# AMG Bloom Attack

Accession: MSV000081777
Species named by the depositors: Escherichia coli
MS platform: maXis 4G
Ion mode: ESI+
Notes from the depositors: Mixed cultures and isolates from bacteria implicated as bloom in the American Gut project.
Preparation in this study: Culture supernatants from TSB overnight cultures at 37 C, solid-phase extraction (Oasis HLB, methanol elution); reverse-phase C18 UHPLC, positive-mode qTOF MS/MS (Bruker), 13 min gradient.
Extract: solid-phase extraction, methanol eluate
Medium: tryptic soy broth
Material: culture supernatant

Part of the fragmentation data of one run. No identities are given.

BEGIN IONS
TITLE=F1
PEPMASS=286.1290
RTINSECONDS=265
132.051 100
86.063 67
155.084 14
133.055 14
110.028 5
267.997 4
185.942 4
87.064 4
223.071 4
81.015 4
138.083 4
134.049 4
244.037 4
268.095 3
95.049 3
129.054 3
178.047 3
211.059 3
132.020 3
154.016 3
END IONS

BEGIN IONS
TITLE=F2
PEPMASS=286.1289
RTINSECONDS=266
132.051 100
86.063 61
155.085 11
133.053 5
85.068 4
240.141 4
286.130 3
END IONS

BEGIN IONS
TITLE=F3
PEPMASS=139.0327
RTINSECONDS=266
139.033 100
121.029 23
109.033 14
96.032 7
111.052 5
136.986 4
80.999 4
86.066 4
123.007 4
95.024 4
110.044 3
108.029 3
93.008 2
END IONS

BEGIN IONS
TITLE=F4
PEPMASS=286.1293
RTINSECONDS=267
132.051 100
86.063 67
155.085 13
85.067 5
133.054 4
87.066 4
286.126 3
END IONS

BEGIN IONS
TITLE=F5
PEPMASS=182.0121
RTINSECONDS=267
182.011 100
155.055 51
147.034 18
127.078 17
164.010 17
86.076 15
145.994 14
110.029 13
131.923 12
116.938 11
154.002 10
165.032 10
153.081 10
160.927 10
140.007 9
156.077 9
98.945 9
104.994 9
122.035 9
148.028 9
135.027 8
138.020 8
154.082 6
160.002 6
END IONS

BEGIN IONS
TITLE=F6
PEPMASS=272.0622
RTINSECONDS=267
272.060 100
157.027 29
211.066 22
158.040 15
156.015 13
226.077 12
233.037 12
165.075 11
153.015 9
159.038 9
256.036 9
214.952 8
184.031 7
215.998 7
134.009 7
257.074 7
88.042 7
216.027 7
148.962 6
157.002 6
176.905 6
143.032 6
170.032 6
171.035 5
184.880 5
188.937 5
254.937 5
91.026 5
END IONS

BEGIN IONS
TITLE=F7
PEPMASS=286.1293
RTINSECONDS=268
132.050 100
86.062 61
155.083 14
95.048 6
133.057 6
286.133 5
110.031 4
87.066 4
251.054 4
116.028 3
81.039 3
END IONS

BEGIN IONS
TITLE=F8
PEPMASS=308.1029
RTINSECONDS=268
308.105 100
264.047 20
165.077 19
242.964 17
156.014 16
195.012 15
195.050 15
202.046 14
267.005 14
280.013 14
133.049 13
136.996 13
195.938 12
156.067 11
101.072 11
202.012 11
110.027 10
205.969 10
205.990 10
287.980 10
306.099 10
276.785 8
164.050 8
252.959 7
281.788 6
167.016 6
261.825 5
END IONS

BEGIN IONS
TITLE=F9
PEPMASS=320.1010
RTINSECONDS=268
120.034 100
166.023 82
167.028 13
155.084 9
121.035 5
103.015 4
85.067 3
END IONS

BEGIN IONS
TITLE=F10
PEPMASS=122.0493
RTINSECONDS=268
105.029 100
87.961 9
77.002 8
103.971 7
106.028 6
END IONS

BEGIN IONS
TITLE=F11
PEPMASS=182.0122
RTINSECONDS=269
182.010 100
164.010 30
153.084 29
156.063 22
165.038 19
149.033 19
122.034 18
91.014 18
136.042 15
122.992 15
124.064 15
152.041 15
162.990 14
125.022 13
109.039 13
120.982 13
177.047 13
137.996 11
156.001 10
98.030 10
153.992 10
111.046 8
165.006 8
139.979 7
154.020 5
END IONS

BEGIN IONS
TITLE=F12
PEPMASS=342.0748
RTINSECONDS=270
342.074 100
187.995 10
86.063 5
310.810 4
183.076 4
209.915 4
215.060 4
110.028 3
197.054 3
294.964 3
319.997 3
83.018 3
272.041 3
166.032 3
230.028 2
140.965 2
168.002 2
230.074 2
319.012 2
245.206 2
340.035 2
187.921 2
246.042 2
267.001 2
186.997 2
250.998 2
332.091 2
323.037 2
END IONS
